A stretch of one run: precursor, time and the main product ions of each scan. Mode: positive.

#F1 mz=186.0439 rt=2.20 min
                    m/z  relative abundance [%]
               168.0993                      11
               167.1305                      10
               167.1036                       8
               165.0521                      12
               163.0258                       8
               162.0320                       9
               151.0253                       5
               143.9978                      13
               141.9822                       9
               135.0408                       6
               128.9561                      11
               126.9526                      10
               125.9878                      17
               116.9746                       9
               113.9622                      17
                99.9689                       6
                99.0003                      11
                97.9698                      10
                84.9598                     100

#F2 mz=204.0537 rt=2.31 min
                    m/z  relative abundance [%]
               199.0427                      18
               193.1034                      18
               190.1221                      20
               187.1384                      19
               181.0433                      26
               177.1264                      18
               176.9894                      22
               175.0349                      16
               169.0897                      28
               164.0267                      17
               163.0290                      17
               162.0573                      19
               161.0115                      15
               159.1152                      16
               153.0871                      14
               151.0323                      20
               145.0863                      18
               145.0447                      18
               131.0973                      17
               128.9878                      26
               115.9570                      23
               115.0064                      20
               114.9700                      18
               106.9789                      14
               102.9672                      21
                95.0839                      17
                86.0371                      16
                84.9600                     100

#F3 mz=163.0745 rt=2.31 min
                    m/z  relative abundance [%]
               163.0757                     100
               161.0142                       7
               146.9393                       5
               145.0175                      16
               144.0415                      12
               140.1028                       9
               134.9735                       7
               132.0536                       8
               129.0540                       6
               127.1013                       8
               127.0060                      20
               120.9971                      10
               120.9788                       7
               120.9590                      13
               119.0530                       5
               118.9825                       4
               118.9414                       6
               115.9574                       5
               111.0241                       7
               105.0335                      66
               103.0381                       8
               102.9721                      31
               102.9463                       8
                98.9768                       8
                96.0822                       9
                88.9576                       8
                84.9575                      99

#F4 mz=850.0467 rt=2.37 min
                    m/z  relative abundance [%]
               809.0110                      15
               807.9971                     100
               732.0701                       6
               693.9843                       7
               678.5326                       5
               675.9901                      17
               670.0136                       7
               655.9868                      11
               594.4366                       5
               572.9492                       5
               451.9434                       9
               369.1681                       6
               349.9772                       6
               348.8003                       6
               347.0233                       6
               299.9240                      10
               247.9344                       9
               246.9275                       9
               245.9381                      24
               228.9076                      14
               227.9248                       5
               226.9117                       7
               225.9278                       6
               212.9105                       5
               205.9501                       5
               175.9832                       6
               164.9613                       5
                88.0207                       6

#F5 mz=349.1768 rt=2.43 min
                    m/z  relative abundance [%]
               349.1798                     100
               329.2064                      16
               321.0204                      14
               314.1640                      18
               277.0732                      25
               276.0776                      49
               267.1310                      13
               265.0160                      12
               251.1284                      11
               246.0589                      13
               237.0378                      12
               236.0245                      11
               235.1627                      17
               232.0605                      12
               216.0993                      11
               214.9531                      13
               214.0586                      15
               201.1168                      11
               184.1113                      21
               183.0771                      11
               169.0978                      13
               155.9812                      17
               110.0808                      13
               106.0745                      11
               105.0681                      43
               105.0347                      12
                95.0767                      13
                85.0887                      12

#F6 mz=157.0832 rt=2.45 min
                    m/z  relative abundance [%]
               157.0839                     100
               155.0071                       8
               154.0407                      10
               153.0234                       4
               141.9552                       7
               132.0589                       8
               128.0202                       8
               125.0027                       5
               122.9932                       7
               117.0393                       8
               116.9800                       7
               114.0431                       8
               113.9911                       5
               112.1134                      15
               105.0397                       9
                97.1003                       6
                97.0298                       7
                95.9733                       4
                86.0591                      10
                79.0535                       5

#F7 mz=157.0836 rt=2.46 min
                    m/z  relative abundance [%]
               157.0832                     100
               151.0273                       6
               142.1207                      12
               138.9313                       8
               132.0783                       4
               131.9749                       7
               123.0695                      11
               121.1004                       6
               116.9786                       9
               100.0250                       8
                98.0605                       6
                97.9903                       5
                84.0525                       7
                75.9449                       7

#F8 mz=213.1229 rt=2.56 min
                    m/z  relative abundance [%]
               213.1251                     100
               194.0787                      15
               193.1343                      12
               182.1311                      10
               182.0835                      15
               182.0448                      11
               168.8488                      10
               167.0764                      10
               166.0882                      10
               166.0471                       9
               162.0066                      14
               160.1001                      11
               153.0616                      17
               150.0618                       9
               149.1100                       9
               147.0924                      12
               146.1186                      11
               129.0998                      17
               128.0984                       9
               125.0690                      18
               123.0902                      26
               123.0690                      10
               117.0268                       9
               115.0604                       9
               105.0359                      10
                86.0979                      13
                84.9607                      14
                83.0716                       9

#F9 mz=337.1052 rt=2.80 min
                    m/z  relative abundance [%]
               337.1049                     100
               335.2086                       6
               321.1765                       6
               320.1518                       7
               318.1446                      12
               300.1387                      14
               290.1743                       6
               273.1240                      10
               272.1420                      15
               258.1342                       6
               195.1454                       7
               194.0834                       9
               192.0708                       5
               189.1015                      17
               176.1069                       6
               175.0849                      11
               172.1151                       7
               171.1180                       6
               148.1136                      10
               138.0538                       7
               136.0757                       9
               135.0871                       5
               123.0431                       7
               112.0854                      10
               112.0383                       8
               110.0686                       6
               107.0489                       7
                86.0946                       9

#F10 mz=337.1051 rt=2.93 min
                    m/z  relative abundance [%]
               337.1048                     100
               335.2318                       7
               335.1905                      10
               322.2187                       5
               321.2235                       7
               321.1791                       6
               320.2346                       5
               319.1061                       5
               318.1602                       7
               291.2037                       7
               274.1917                       5
               265.1514                       8
               265.1080                       6
               248.1450                       6
               247.1396                       9
               176.0697                       6
               175.0996                       8
               164.0675                      10
               137.0468                      11
               136.0728                       6
               132.0788                       6
               131.0848                       5
               126.0933                       8
               110.0618                       5
                95.0504                       8
                92.0562                       5
                86.0955                       5
                85.0277                       5

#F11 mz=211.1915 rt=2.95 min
                    m/z  relative abundance [%]
               211.1925                      65
               196.1111                       6
               193.1259                       7
               191.1635                       5
               182.0747                       7
               169.0171                       7
               168.0830                       6
               164.0720                       8
               163.1124                       6
               162.0574                       5
               157.0174                       5
               153.0952                       6
               151.1211                      10
               149.1301                       5
               149.1053                       5
               149.0620                      27
               145.0075                       5
               125.0587                       6
               122.0957                       6
               118.0327                       5
               116.0606                       5
               113.0970                       8
               113.0579                       5
               112.0863                     100
               108.0401                       5
               105.0335                      16
                99.0571                       5
                84.0826                       6

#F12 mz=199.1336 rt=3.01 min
                    m/z  relative abundance [%]
               194.0822                      10
               193.0370                       6
               185.1340                       6
               180.1324                       4
               177.1219                       4
               176.1301                     100
               157.0892                       4
               157.0181                       8
               156.1389                       5
               147.0990                       7
               145.0752                       9
               131.1243                       5
               130.0773                       4
               127.0795                       4
               126.1271                       5
               126.0789                      21
               123.0445                       4
               122.0944                      15
               119.0727                       9
               118.0636                      13
               116.0872                       8
               110.0526                       6
                84.0799                      90

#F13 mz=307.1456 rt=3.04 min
                    m/z  relative abundance [%]
               307.1476                     100
               305.2074                       3
               305.1384                       6
               291.1965                       3
               291.1374                       2
               290.2133                       3
               289.1524                       3
               272.2000                       2
               243.1313                       3
               235.1142                       3
               216.1401                       2
               171.0983                       2
               159.1142                       3
               153.0916                       3
               153.0371                       5
               139.0502                       3
               138.0497                       5
               137.0450                      50
                99.0798                       4
                99.0443                       2

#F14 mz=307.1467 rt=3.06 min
                    m/z  relative abundance [%]
               307.1475                     100
               305.1793                       5
               305.1376                       7
               289.1246                       5
               288.1939                      12
               274.1470                       5
               263.2132                       4
               257.0801                       4
               244.1909                       6
               244.1262                       5
               239.0334                       4
               221.1088                       7
               204.1408                       4
               193.1231                       5
               191.1469                       4
               171.1057                       4
               170.1145                       5
               166.1209                       5
               164.1092                       5
               161.0604                       5
               153.0920                       4
               138.0486                       4
               137.0438                      40
               131.0875                       6
               131.0612                       5
               110.0352                       6
                99.0817                       7
                91.0552                       5

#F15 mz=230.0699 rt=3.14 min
                    m/z  relative abundance [%]
               230.0695                      32
               225.0629                       7
               215.0230                      19
               207.0558                      11
               197.0104                      23
               181.0381                       7
               179.0013                      22
               163.0275                       7
               160.9899                      11
               150.0628                      29
               149.0591                      23
               145.0170                       6
               106.0363                      18
               105.0326                     100
                77.0371                       8

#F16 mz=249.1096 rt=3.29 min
                    m/z  relative abundance [%]
               249.1111                     100
               240.1173                       5
               236.1203                       4
               231.1660                       6
               231.1414                      12
               213.9489                       4
               211.1026                       5
               207.0781                       4
               204.1390                       5
               202.0457                       5
               191.1069                       6
               189.0845                       4
               164.1328                       4
               157.0156                       4
               154.1259                       8
               153.1249                       7
               149.0902                       4
               145.0620                       4
               135.1188                       7
               121.0617                       5
               115.0607                       4
               113.1153                       4
               110.0638                       4
               109.1024                       5
               105.0363                       4
               102.0532                       5
                93.0703                       5
                83.0869                       6

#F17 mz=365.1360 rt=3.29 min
                    m/z  relative abundance [%]
               365.1376                     100
               363.2554                       6
               363.2236                       4
               363.1779                       9
               363.1372                       4
               351.1541                       4
               349.1855                       5
               347.2101                       5
               346.2460                       8
               317.2171                       4
               299.1359                       5
               291.2029                       5
               280.1431                       5
               257.1314                       6
               249.2040                       4
               249.1453                       5
               224.0951                       5
               211.1427                       8
               183.1142                       4
               172.1327                       4
               171.1040                       7
               150.0530                       8
               141.0921                       4
               137.0466                       5
               126.0945                       4
               123.0435                       8
               107.0879                       4
                95.0576                       4

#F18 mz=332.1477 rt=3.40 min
                    m/z  relative abundance [%]
               295.1929                      12
               215.0249                       5
               209.1178                      13
               181.1248                       4
               150.0614                       6
               149.0938                       4
               149.0595                     100
               105.0343                      13
                95.0869                       4

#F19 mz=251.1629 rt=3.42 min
                    m/z  relative abundance [%]
               233.1237                      94
               230.2198                      63
               229.0886                      85
               217.0693                      69
               209.0433                      63
               208.9506                      67
               206.1414                      69
               191.1393                      61
               191.0371                      70
               183.0675                      67
               174.0451                      65
               173.1297                      70
               167.0886                      85
               166.0836                      80
               165.0937                     100
               148.0499                      80
               138.0563                      70
               137.0657                      61
               136.1197                      85
               136.0787                      59
               127.1102                      61
               125.0936                      96
               123.0831                      91
               120.0800                      74
               110.0329                      59
               100.0786                      83
                99.0804                      69
                79.0527                      78

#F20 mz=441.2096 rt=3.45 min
                    m/z  relative abundance [%]
               441.2080                     100
               439.3268                      11
               439.2885                       7
               439.2179                       5
               438.2953                       7
               381.0581                       4
               330.1588                       5
               327.1764                       4
               320.1905                       4
               284.1372                       5
               270.1487                       4
               267.1188                      11
               233.0835                      13
               230.0990                       4
               222.1352                       6
               198.1030                       4
               197.0762                      10
               179.0940                       5
               174.1303                       4
               163.1121                       7
               159.0861                       4
               149.1315                       4
               149.1132                       4
               129.0546                       4
               121.1016                       6
               119.0844                       6
               111.0107                       4
               109.1031                       9

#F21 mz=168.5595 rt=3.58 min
                    m/z  relative abundance [%]
               166.0549                      14
               157.0576                       7
               151.0306                       4
               133.0159                      14
               125.0586                       4
               115.0070                      16
               112.9897                      15
               106.0346                       5
               105.0328                     100
               104.8661                       4
                97.9681                       4
                81.0688                       4

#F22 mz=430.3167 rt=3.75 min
                    m/z  relative abundance [%]
               430.3187                     100
               427.7009                       7
               415.2349                       8
               397.3113                      14
               379.3020                       9
               375.2556                       7
               359.7533                       8
               353.2336                      17
               309.1227                      16
               271.0952                       9
               265.1946                       8
               245.1399                       9
               209.1148                       7
               197.1091                       7
               173.1260                       9
               167.1095                       8
               144.1041                      12
               137.0486                      12
               135.1148                       8
               121.1011                       9
               119.0854                       7
               113.0939                       8
               105.0676                       9
                97.0976                       9
                95.0871                      20
                91.0580                       9
                83.0834                      10
                81.0697                      15

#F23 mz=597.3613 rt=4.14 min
                    m/z  relative abundance [%]
               597.3648                     100
               595.3431                      19
               595.2614                       5
               578.3611                       6
               573.2766                      22
               555.2604                      24
               542.3600                       5
               541.3419                       5
               534.2238                       5
               454.2628                       5
               452.2647                       6
               430.2060                       5
               392.1073                       5
               381.1809                       7
               378.1599                       5
               372.2305                       5
               353.1862                       5
               350.1855                       5
               343.1693                       7
               337.2492                       7
               269.1327                       9
               224.1033                       8
               182.1086                       7
               179.0047                       6
               162.0749                       7
               147.1187                       7
               125.0947                       7
               121.0993                       5

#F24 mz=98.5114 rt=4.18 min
                    m/z  relative abundance [%]
                96.0093                     100
                77.9956                      43

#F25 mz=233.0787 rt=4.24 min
                    m/z  relative abundance [%]
               233.0765                     100
               219.0346                       6
               216.0293                       6
               215.1485                       6
               211.9415                       5
               207.1905                       5
               198.9595                       5
               197.0107                       7
               195.0343                       5
               193.0961                       5
               182.9756                       5
               179.9836                       6
               177.0143                       6
               173.0956                       8
               171.0999                      12
               171.0515                       6
               167.0742                       5
               157.0633                       7
               152.0582                       7
               145.1061                       6
               142.0578                       7
               139.0458                       5
               118.9963                       5
               109.1009                       5
               105.0331                      20
                84.9617                       5
                79.0134                       6
                77.0126                       5

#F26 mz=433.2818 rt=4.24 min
                    m/z  relative abundance [%]
               433.2825                      31
               415.2723                      18
               279.2321                       6
               143.0710                       6
               137.0462                     100
               105.0683                       7

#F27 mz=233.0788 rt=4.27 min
                    m/z  relative abundance [%]
               233.0798                     100
               227.0143                       5
               224.1309                       9
               223.1012                       5
               214.1143                       5
               209.1165                       7
               180.9830                       9
               177.1295                       9
               176.1053                       6
               165.0675                       6
               161.0709                      10
               154.0818                       4
               151.9354                       5
               149.0151                      12
               143.9925                       8
               139.0703                      11
               125.0972                       6
               122.8811                       5
               121.0846                       6
               119.0594                       6
               112.0754                       4
               107.0471                       7
               105.0343                       4
                97.0986                       8
                94.0651                       7
                84.9610                      12
                84.0384                       9
                81.0701                       7

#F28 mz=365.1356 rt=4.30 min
                    m/z  relative abundance [%]
               365.1379                     100
               363.2181                      11
               363.1804                      10
               351.6962                       8
               347.3087                      10
               329.2706                       6
               329.0152                       7
               328.1743                       6
               325.2137                       6
               307.1597                       8
               279.2077                       6
               279.1196                       6
               269.1273                       7
               261.1968                       6
               249.2374                       8
               243.1028                       6
               218.1228                       6
               217.1630                       7
               209.1159                       7
               207.1235                       6
               205.0419                       9
               188.0966                       6
               168.9864                       6
               155.0031                       7
               151.1110                       6
               150.0907                       6
               136.0987                       6
                97.0986                       7

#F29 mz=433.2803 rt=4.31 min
                    m/z  relative abundance [%]
               433.2831                      40
               431.2497                       5
               415.2743                      17
               413.2999                       5
               375.0945                       5
               343.1642                       4
               274.1538                       4
               265.1974                       4
               235.0805                       5
               229.1415                       4
               227.1438                       4
               138.0492                      12
               137.0461                     100
               125.0968                       5
               117.0677                       5
                93.0691                       5
                81.0699                       4

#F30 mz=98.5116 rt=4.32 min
                    m/z  relative abundance [%]
                98.5101                      35
                97.0103                      89
                96.5299                      83
                87.5294                      65
                87.0024                     100

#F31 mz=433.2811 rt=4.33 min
                    m/z  relative abundance [%]
               433.2831                      33
               415.2737                      12
               413.2401                       5
               407.3309                       4
               329.1617                       5
               305.1429                       5
               287.1539                       4
               246.1263                       7
               229.1448                       5
               229.0763                       6
               228.1277                       5
               225.0699                       6
               141.1276                       9
               138.0504                      13
               137.0448                     100
               124.0854                       5
               110.1087                       5
               107.0836                       5
               105.0687                       4
                97.0974                       7
                83.0878                       5

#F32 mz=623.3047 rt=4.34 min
                    m/z  relative abundance [%]
               623.3072                     100
               455.9920                       4
               436.1991                       4
               415.2251                       5
               393.9698                       3
               373.9651                       4
               369.1991                       4
               351.9709                       4
               337.2457                       5
               291.9499                       4
               281.0688                       4
               269.0454                       5
               267.9428                       5
               246.9187                       5
               243.9452                       4
               228.9088                       4
               227.9268                       5
               227.1295                       9
               224.9561                       4
               210.9201                       5
               209.0803                      14
               189.1135                       5
               182.9702                       3
               171.1011                       3
               168.0025                       5
               163.1144                       4
               125.0951                       5
               123.0773                       3

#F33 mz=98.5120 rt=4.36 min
                    m/z  relative abundance [%]
                87.0028                     100
                82.0648                      97
                77.9978                      86

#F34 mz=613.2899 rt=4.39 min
                    m/z  relative abundance [%]
               613.2902                     100
               611.3475                       7
               610.3530                       9
               472.3095                       6
               471.1924                       7
               455.1932                       6
               453.1813                      14
               425.1911                      17
               301.1010                      10
               283.0788                       8
               267.0982                       6
               264.0847                       9
               263.0786                      24
               253.0914                       7
               245.0741                      22
               235.0800                      14
               227.1254                       9
               227.0563                      23
               217.0832                       7
               209.0520                      14
               199.0640                       9
               191.0397                       6
               189.0439                       7
               171.0298                      11
               165.0232                       7
               157.0977                       6
               153.0202                      11
                83.0860                      10

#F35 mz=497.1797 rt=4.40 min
                    m/z  relative abundance [%]
               497.1824                     100
               464.2727                       4
               460.3031                       3
               396.1741                       4
               343.0988                       4
               333.2827                       3
               333.2451                       5
               317.1642                       3
               306.2484                       4
               293.1629                       7
               283.1541                       3
               278.0827                       4
               276.3134                       3
               271.2115                       3
               265.2134                       3
               263.1703                       5
               257.0730                       4
               233.0773                       5
               184.0732                       4
               174.1271                       4
               166.0954                       4
               161.0606                       3
               156.0943                       4
               153.0831                       4
               149.0947                       5
               149.0585                       4
               135.0773                       4
               119.0862                       4

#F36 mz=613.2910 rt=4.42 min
                    m/z  relative abundance [%]
               613.2914                     100
               611.3688                      29
               611.3304                      25
               610.3099                      14
               609.7673                      16
               561.4095                      15
               527.8469                      16
               511.2019                      14
               479.3490                      14
               435.2291                      14
               387.1803                      14
               365.1225                      14
               283.0822                      25
               263.0806                      38
               247.0836                      14
               245.0706                      25
               235.0837                      21
               229.1309                      17
               227.1304                      35
               227.0570                      38
               219.1006                      14
               217.0726                      23
               213.1153                      16
               176.0977                      17
               143.0924                      20
               141.0981                      17
               125.0952                      19
               107.0856                      19

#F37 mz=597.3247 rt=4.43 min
                    m/z  relative abundance [%]
               597.3303                     100
               595.3358                      30
               594.3866                       8
               538.7574                       8
               477.3265                      10
               464.1998                      10
               439.2299                       8
               410.6781                      10
               397.6524                       8
               369.1473                       9
               361.3385                       9
               310.1626                       9
               296.9586                       8
               280.0466                      10
               246.1398                       9
               244.9843                       8
               227.1288                      11
               223.1349                      11
               194.1246                       8
               181.0451                       9
               180.9920                       9
               163.1180                      14
               162.1131                      19
               151.0410                       8
               119.0863                       8
               107.0847                      11
                97.1020                      20
                95.0826                       8

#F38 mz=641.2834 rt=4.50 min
                    m/z  relative abundance [%]
               641.2902                     100
               639.3329                      13
               471.1879                      17
               453.1796                      25
               415.1627                       9
               348.6623                      12
               301.0950                      13
               283.0858                      15
               263.0797                      39
               248.0849                       9
               245.0678                      40
               241.0411                       9
               228.0589                       9
               227.1263                      55
               227.0532                      28
               209.0460                      24
               191.0348                       9
               185.1287                       9
               183.0260                      10
               173.1106                      11
               171.1066                      12
               165.0251                      11
               163.0822                       9
               159.1250                      10
               153.0243                      15
               149.0949                      17
               130.0644                      10
               125.0947                      15

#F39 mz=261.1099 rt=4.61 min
                    m/z  relative abundance [%]
               261.1110                     100
               229.0760                       7
               219.1428                      10
               209.1936                       7
               208.2407                       4
               207.1854                       6
               193.0112                       6
               189.0718                       3
               178.9809                       9
               174.1380                       8
               159.0307                      10
               133.0142                       5
               132.8755                       5
               131.0514                       8
               125.0583                       7
                98.0626                       5
                84.0807                       6

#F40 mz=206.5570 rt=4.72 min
                    m/z  relative abundance [%]
               197.0133                      39
               194.9722                       6
               179.0009                      23
               160.9894                      14
               150.9826                       6
               149.0980                       4
               117.0015                      14
               112.9983                       5
               106.0564                       5
               105.0328                     100
                95.0500                      11
                81.0351                       7
                77.0387                      11

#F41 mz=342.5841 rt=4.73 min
                    m/z  relative abundance [%]
               283.0267                      32
               265.0152                       6
               163.0751                       6
               150.0652                       6
               149.0594                      47
               106.0353                       5
               105.0332                     100
                81.0331                       5
                77.0376                       8

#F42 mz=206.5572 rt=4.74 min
                    m/z  relative abundance [%]
               197.0143                      33
               179.0002                      24
               160.9922                       8
               158.1837                       4
               116.9999                       5
               105.0325                     100
                77.0377                      12

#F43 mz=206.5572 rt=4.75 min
                    m/z  relative abundance [%]
               204.0529                       5
               197.0116                       5
               179.0006                      10
               160.9918                      13
               106.0355                      14
               105.0326                     100
                77.0378                       4

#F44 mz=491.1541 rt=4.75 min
                    m/z  relative abundance [%]
               335.0989                      12
               334.0963                     100
               215.0238                       5
               197.0125                       7
               179.0021                       7
               160.9915                       7
               149.0588                      20
               105.0326                      20

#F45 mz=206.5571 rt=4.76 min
                    m/z  relative abundance [%]
               204.9682                       5
               200.9822                       8
               200.9246                       4
               197.0428                       6
               197.0119                      20
               196.1240                       5
               195.0491                       5
               194.9770                       5
               179.0333                       7
               179.0017                      36
               165.0707                       4
               160.9900                       4
               147.0267                       4
               137.1002                       6
               136.0601                       6
               123.0772                       4
               118.0630                       6
               106.0381                      13
               105.0327                     100
               104.9862                       5
                99.0805                       5
                97.0994                       5
                95.0472                      11
                93.0682                       6

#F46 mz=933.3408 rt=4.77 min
                    m/z  relative abundance [%]
               669.3247                      16
               640.2352                       6
               637.2390                      17
               622.2260                       6
               621.2254                      18
               620.2298                      44
               619.2254                     100
               471.0540                       5
               470.0507                      16
               469.0462                      60
               451.0350                      34
               389.0884                       9
               371.0833                      12
               347.0193                       6
               345.0592                       8
               337.1023                       7
               285.0617                       6
               267.0557                      11
               253.0691                       5
               249.0424                       6
               223.0264                      15
               215.0221                      10
               205.0143                      11
               197.0117                      10
               179.0022                      22
               160.9904                      29
               149.0570                       5
               142.9378                       6

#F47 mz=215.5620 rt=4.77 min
                    m/z  relative abundance [%]
               204.0535                       8
               203.0984                       9
               197.0378                       8
               197.0116                      46
               195.0485                      12
               179.0053                      17
               173.1508                      20
               170.0825                       5
               160.9909                      23
               155.1445                      10
               151.0470                       8
               133.9225                       5
               133.1046                      10
               124.0743                       5
               123.0793                       6
               110.0789                       7
               105.0336                     100
                95.0455                       8
                77.0413                      17

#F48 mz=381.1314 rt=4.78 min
                    m/z  relative abundance [%]
               381.1271                     100
               379.3305                      28
               379.2372                       9
               365.3127                      12
               299.1184                      10
               275.1286                      11
               269.1472                      11
               261.2213                       9
               237.1917                       9
               228.1744                      11
               224.1569                      11
               205.1642                      12
               195.0275                      14
               191.0712                      13
               172.0834                      10
               168.0828                      14
               165.1618                       9
               161.0916                      10
               157.1218                       9
               151.0721                       9
               149.1305                       9
               139.1118                      14
               125.0942                      10
               118.0630                      10
               114.9796                       9
               105.0333                      10
                83.0866                      11
                79.0531                      18

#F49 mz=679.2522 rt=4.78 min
                    m/z  relative abundance [%]
               635.1968                       6
               619.2224                       8
               510.2391                       4
               469.0534                       5
               399.2403                       5
               366.1392                      33
               365.1364                     100
               364.2543                       6
               338.1060                      18
               337.1065                      65
               272.0684                       5
               265.2538                       4
               241.0336                       5
               179.0008                       7
               171.1005                       4
               150.0630                       6
               149.0561                       6
               137.0472                       8

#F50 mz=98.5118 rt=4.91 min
                    m/z  relative abundance [%]
                98.5128                      81
                96.7852                      11
                96.5547                      44
                96.0102                     100
                87.0036                      80

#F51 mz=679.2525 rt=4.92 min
                    m/z  relative abundance [%]
               631.3002                       6
               510.2133                       5
               489.2909                       5
               439.1164                       5
               397.2292                       5
               366.1429                      20
               365.1391                     100
               338.1015                       6
               337.1045                      56
               334.1786                       5
               331.2463                       4
               324.9886                       5
               292.2381                       5
               283.1848                       6
               271.0830                       6
               264.9247                       5
               253.1017                       4
               245.0695                       6
               237.0733                       5
               198.9794                       5
               195.0497                       4
               176.1416                       4
               157.0871                       5
               149.0576                       4
               137.0485                       5
               125.0953                       4
                95.0867                       6
                93.0559                       4

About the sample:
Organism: Homo sapiens
MS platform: maXis
Run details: extract: ethanol extraction; material: stool; recent antibiotic use: <1 month
Dataset: CMI - UVA Fecal Metabolomics 10.11.2018
